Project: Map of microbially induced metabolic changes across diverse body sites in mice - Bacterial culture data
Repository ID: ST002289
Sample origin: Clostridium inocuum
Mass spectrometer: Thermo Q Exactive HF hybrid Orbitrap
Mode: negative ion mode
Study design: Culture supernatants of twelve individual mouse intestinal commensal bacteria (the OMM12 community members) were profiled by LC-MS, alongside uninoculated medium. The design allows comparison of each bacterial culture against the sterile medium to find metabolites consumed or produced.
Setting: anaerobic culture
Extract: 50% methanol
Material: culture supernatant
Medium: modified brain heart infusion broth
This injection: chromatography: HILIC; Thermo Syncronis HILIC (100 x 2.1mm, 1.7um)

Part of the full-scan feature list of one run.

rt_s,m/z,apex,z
172,89.009,7.6e4,-
173,197.056,9.0e4,1
173,83.025,7.8e4,-
173,116.035,3.1e4,-
173,161.045,2.5e4,-
173,198.022,1.7e4,-
173,100.914,1.4e4,-
173,184.043,1.1e4,-
174,89.008,8.2e4,-
174,176.038,8.2e4,1
174,117.019,4.5e4,-
174,89.018,1.6e4,-
174,244.027,1.5e4,-
174,89.017,1.4e4,-
174,260.078,1.4e4,-
174,221.949,1.2e4,-
174,313.048,1.2e4,-
174,157.872,1.0e4,-
175,89.040,7.9e4,-
175,117.919,4.1e4,-
175,116.035,3.9e4,-
175,89.018,1.3e4,-
175,89.019,1.3e4,-
176,229.036,1.4e4,-
177,89.018,2.3e4,-
177,89.030,2.0e4,-
177,247.808,1.2e4,-
178,188.056,7.5e4,-
178,89.017,1.8e4,-
179,89.040,6.9e4,-
179,100.926,2.0e4,-
179,89.031,1.8e4,-
180,89.009,6.3e4,-
180,89.009,3.5e4,-
181,188.056,8.7e4,1
181,89.040,3.4e4,-
181,89.029,1.9e4,-
181,182.045,1.5e4,-
181,334.106,1.0e4,-
183,89.040,9.8e4,-
183,231.043,1.1e4,-
183,186.954,2.0e4,-
184,105.989,9.2e4,-
184,83.025,8.7e4,-
184,89.009,6.3e4,-
185,89.017,1.6e4,-
185,89.018,1.5e4,-
186,89.040,5.5e4,-
186,244.075,1.9e4,-
186,89.009,7.0e4,-
187,89.039,9.1e4,-
187,89.017,1.6e4,-
188,89.028,1.7e4,-
189,89.040,6.9e4,-
189,240.977,1.1e4,-
190,106.041,1.1e4,-
191,89.009,4.3e4,-
191,138.019,3.0e4,-
191,147.029,9.6e3,-
192,89.029,3.7e4,-
192,89.031,3.3e4,-
192,160.061,2.3e4,-
192,183.113,1.2e4,-
192,132.074,1.1e4,-
193,87.008,8.0e4,-
193,165.055,7.4e4,1
193,217.011,5.7e4,-
193,312.119,4.9e4,-
193,339.116,2.7e4,1
193,89.017,2.6e4,-
193,334.101,2.5e4,-
193,152.961,2.0e4,-
193,229.068,1.9e4,-
193,137.024,1.5e4,-
193,269.024,1.2e4,-
193,89.249,1.2e4,-
193,144.990,1.1e4,-
193,143.034,1.1e4,-
193,215.103,1.1e4,-
193,169.025,5.3e4,-
193,84.990,3.4e4,-
193,295.090,1.9e4,-
193,215.053,1.4e4,-
193,181.939,1.3e4,-
194,124.001,4.9e4,-
194,196.022,3.7e4,-
194,191.007,2.0e4,-
194,190.949,1.6e4,-
194,80.011,1.4e4,-
194,234.975,1.2e4,-
194,185.042,1.0e4,-
195,149.027,7.1e4,1
195,214.107,6.1e4,1
195,155.951,5.0e4,-
195,111.019,4.2e4,-
195,135.894,3.9e4,-
195,172.985,3.4e4,-
195,184.934,2.8e4,-
195,133.014,2.5e4,-
195,136.051,2.3e4,-
195,132.900,2.0e4,-
195,365.095,1.3e4,-
195,137.891,1.1e4,-
195,69.009,1.0e4,-
195,109.040,9.9e3,-
195,110.035,4.6e4,-
195,115.897,1.6e4,-
195,88.800,1.3e4,-
195,191.019,1.2e4,-
195,154.959,1.1e4,-
196,139.944,5.7e4,-
196,186.954,4.2e4,-
196,128.928,2.1e4,-
196,299.729,1.5e4,-
196,144.890,1.2e4,-
196,117.919,7.3e4,-
196,146.921,6.1e4,-
196,194.905,3.0e4,-
196,235.819,2.5e4,-
196,190.947,2.0e4,-
196,251.921,1.8e4,-
196,245.848,1.3e4,-
196,199.850,1.1e4,-
196,187.097,9.6e3,-
197,144.959,9.3e4,-
197,189.949,9.3e4,-
197,117.019,8.5e4,-
197,155.951,5.7e4,-
197,333.081,5.6e4,1
197,244.847,5.0e4,-
197,312.835,4.9e4,-
197,377.107,4.8e4,1
197,201.858,4.6e4,-
197,241.118,4.4e4,-
197,259.100,3.9e4,-
197,356.861,3.7e4,1
197,236.816,3.6e4,-
197,297.732,3.3e4,-
197,89.031,3.0e4,-
197,295.735,2.3e4,-
197,182.988,1.9e4,-
197,280.079,1.8e4,-
197,349.789,1.7e4,-
197,115.943,1.6e4,-
197,372.092,1.6e4,-
197,351.786,1.6e4,-
197,288.873,1.5e4,-
197,218.102,1.4e4,-
197,232.824,1.3e4,-
197,202.856,1.3e4,-
197,400.887,1.3e4,-
197,144.955,1.2e4,-
197,125.024,1.1e4,-
197,231.047,1.1e4,-
197,323.052,9.9e3,-
198,89.017,3.2e4,-
198,198.863,2.8e4,-
198,263.102,1.6e4,-
198,239.076,1.6e4,-
198,83.930,1.2e4,-
198,170.938,1.1e4,-
198,372.834,9.9e3,-
198,115.897,1.6e4,-
198,144.891,1.2e4,-
199,313.835,1.3e4,-
200,204.050,4.6e4,-
200,230.102,2.6e4,-
200,145.926,2.1e4,-
200,89.018,1.9e4,-
200,89.035,1.4e4,-
200,293.074,1.2e4,-
200,310.103,2.5e4,1
200,261.063,2.4e4,-
200,89.017,2.3e4,-
200,353.134,2.2e4,-
200,343.892,1.8e4,-
200,187.021,1.5e4,-
200,491.249,1.1e4,-
200,229.118,1.1e4,-
200,226.032,9.9e3,-
201,100.952,4.2e4,-
201,100.914,3.5e4,-
201,250.107,3.0e4,-
201,309.108,2.4e4,1
201,144.955,1.4e4,-
201,451.181,1.3e4,-
201,88.800,1.3e4,-
201,136.862,1.1e4,-
201,167.055,9.9e3,-
202,83.025,6.1e4,-
202,189.952,2.5e4,-
202,279.058,1.3e4,-
202,332.085,1.1e4,-
202,256.936,4.0e4,-
202,89.018,3.0e4,-
202,89.017,2.8e4,-
202,337.100,2.7e4,-
202,323.084,2.3e4,-
202,220.813,1.6e4,-
202,243.043,1.5e4,-
202,261.774,9.9e3,-
202,437.166,9.7e3,-
203,144.890,1.1e4,-
204,318.069,1.3e4,-
204,89.019,2.3e4,-
204,231.966,1.8e4,-
204,115.897,1.4e4,-
204,167.082,1.0e4,-
205,206.048,1.4e4,-
205,325.139,1.3e4,-
205,118.926,1.1e4,-
206,100.952,3.3e4,-
206,89.029,3.2e4,-
206,298.103,1.2e4,-
206,144.955,9.8e3,-
206,250.071,4.1e4,1
206,89.029,3.5e4,-
206,89.019,3.4e4,-
206,281.074,1.0e4,-
207,329.134,6.8e4,-
207,212.055,4.2e4,-
207,199.977,1.9e4,-
207,215.885,1.7e4,-
207,411.879,1.6e4,1
207,325.100,1.4e4,-
207,93.009,1.0e4,-
208,109.999,3.2e4,-
208,121.981,3.2e4,-
208,89.031,2.8e4,-
208,243.097,6.2e4,1
208,107.956,1.9e4,-
208,287.123,1.4e4,-
208,249.807,1.3e4,-
209,89.017,2.6e4,-
209,330.137,1.1e4,-
209,157.025,3.3e4,-
210,226.829,4.8e4,-
210,224.802,3.9e4,-
210,90.028,1.9e4,-
210,158.045,1.8e4,-
210,93.009,1.6e4,-
210,273.108,1.4e4,-
210,115.943,1.3e4,-
210,182.118,1.2e4,-
210,136.862,1.1e4,-
211,156.102,1.4e4,-
211,227.959,1.3e4,-
211,88.800,1.0e4,-
211,216.087,1.0e4,-
211,318.736,4.9e4,-
211,266.063,4.7e4,-
211,89.018,3.0e4,-
211,226.801,1.7e4,-
211,380.712,1.7e4,-
211,144.045,1.2e4,-
212,160.061,9.8e4,-
212,89.019,2.4e4,-
212,287.745,1.7e4,-
212,351.079,1.4e4,-
212,289.742,1.4e4,-
212,276.111,1.3e4,-
212,297.938,1.2e4,-
212,344.006,1.0e4,-
213,240.134,5.2e4,-
213,59.996,2.0e4,-
213,330.165,1.7e4,-
213,180.878,9.7e3,-
213,98.949,2.4e4,-
214,96.960,4.7e4,-
214,124.954,3.1e4,-
214,89.030,2.5e4,-
214,89.031,2.3e4,-
214,274.118,1.4e4,-
214,115.897,1.1e4,-
215,151.025,7.1e4,-
215,229.951,7.0e4,-
215,90.010,5.9e4,-
215,362.134,1.4e4,-
215,227.959,1.3e4,-
215,125.873,1.2e4,-
216,89.009,7.2e4,-
216,232.974,5.4e4,-
216,100.926,4.5e4,-
216,213.888,2.6e4,-
216,346.103,1.7e4,-
216,246.846,1.6e4,-
216,350.119,1.1e4,-
216,373.100,1.1e4,-
216,323.005,1.0e4,-
216,185.962,9.7e3,-
217,129.019,7.8e4,-
217,220.813,6.6e4,-
217,232.931,5.1e4,-
217,89.031,1.9e4,-
217,243.080,1.4e4,-
217,330.075,1.0e4,-
217,175.060,9.9e3,-
217,245.965,3.4e4,-
217,144.959,3.3e4,-
217,318.108,2.1e4,-
218,244.970,8.4e4,1
218,100.926,3.9e4,-
218,93.009,2.7e4,-
218,173.045,2.5e4,-
219,89.030,2.3e4,-
219,89.031,1.7e4,-
219,100.915,1.7e4,-
220,161.045,8.6e4,-
220,102.019,5.7e4,-
220,174.040,3.7e4,-
220,263.124,3.1e4,-
220,89.031,1.9e4,-
220,187.006,1.4e4,-
221,241.972,6.3e4,-
221,155.951,6.0e4,-
221,311.085,5.4e4,-
221,267.059,3.8e4,-
221,93.009,3.2e4,-
221,107.025,3.0e4,-
221,258.108,2.9e4,-
221,399.150,2.7e4,-
221,89.019,2.7e4,-
221,272.103,2.6e4,-
221,284.087,2.5e4,-
221,89.029,1.9e4,-
221,289.103,1.9e4,-
221,422.116,1.9e4,-
221,257.030,1.6e4,-
221,373.171,1.5e4,-
221,343.022,1.3e4,-
221,285.105,1.2e4,-
221,235.048,1.1e4,-
221,241.079,1.1e4,-
221,298.996,1.0e4,-
221,94.004,7.6e4,-
221,100.914,2.3e4,-
221,155.082,2.3e4,-
221,306.069,2.2e4,-
221,89.017,2.2e4,-
221,221.053,1.8e4,-
221,415.043,1.5e4,-
221,427.131,1.2e4,-
221,196.072,1.1e4,-
223,245.092,8.3e4,1
223,117.928,7.6e4,-
223,155.034,4.0e4,-
223,222.810,3.1e4,-
223,321.108,1.8e4,-
223,250.950,1.7e4,-
223,138.055,1.3e4,-
223,231.043,1.9e4,-
223,152.022,1.3e4,-
225,93.009,4.9e4,-
225,306.093,4.4e4,1
225,89.031,1.7e4,-
225,263.038,1.2e4,-
225,165.041,1.0e4,-
225,116.035,8.5e4,-
225,119.036,3.0e4,-
225,144.066,1.8e4,-
226,89.039,3.7e4,-
226,367.149,1.3e4,-
227,278.979,1.8e4,-
227,317.124,1.0e4,-
227,89.040,9.7e4,-
227,227.959,1.9e4,-
227,216.087,1.2e4,-
228,143.034,8.1e4,1
228,100.952,1.6e4,-
229,215.103,4.2e4,1
229,231.076,2.3e4,-
229,100.914,1.5e4,-
229,217.029,1.3e4,-
229,337.204,1.2e4,-
230,113.024,2.5e4,-
230,266.826,2.2e4,-
230,285.054,1.5e4,-
230,247.108,1.3e4,-
230,270.090,1.2e4,-
230,617.226,1.1e4,-
230,123.008,9.9e3,-
230,89.031,1.5e4,-
230,151.947,1.3e4,-
230,70.029,1.3e4,-
230,157.013,9.7e3,-
231,93.009,6.9e4,-
232,230.066,3.3e4,-
232,89.017,1.5e4,-
232,198.076,1.1e4,-
232,159.077,8.4e4,1
232,100.952,1.1e4,-
233,89.008,9.5e4,-
233,283.102,4.1e4,1
233,249.807,3.4e4,-
233,309.173,2.2e4,-
233,299.033,1.6e4,-
233,224.936,1.1e4,-
234,222.810,6.7e4,-
234,264.071,4.0e4,-
234,270.941,3.4e4,1
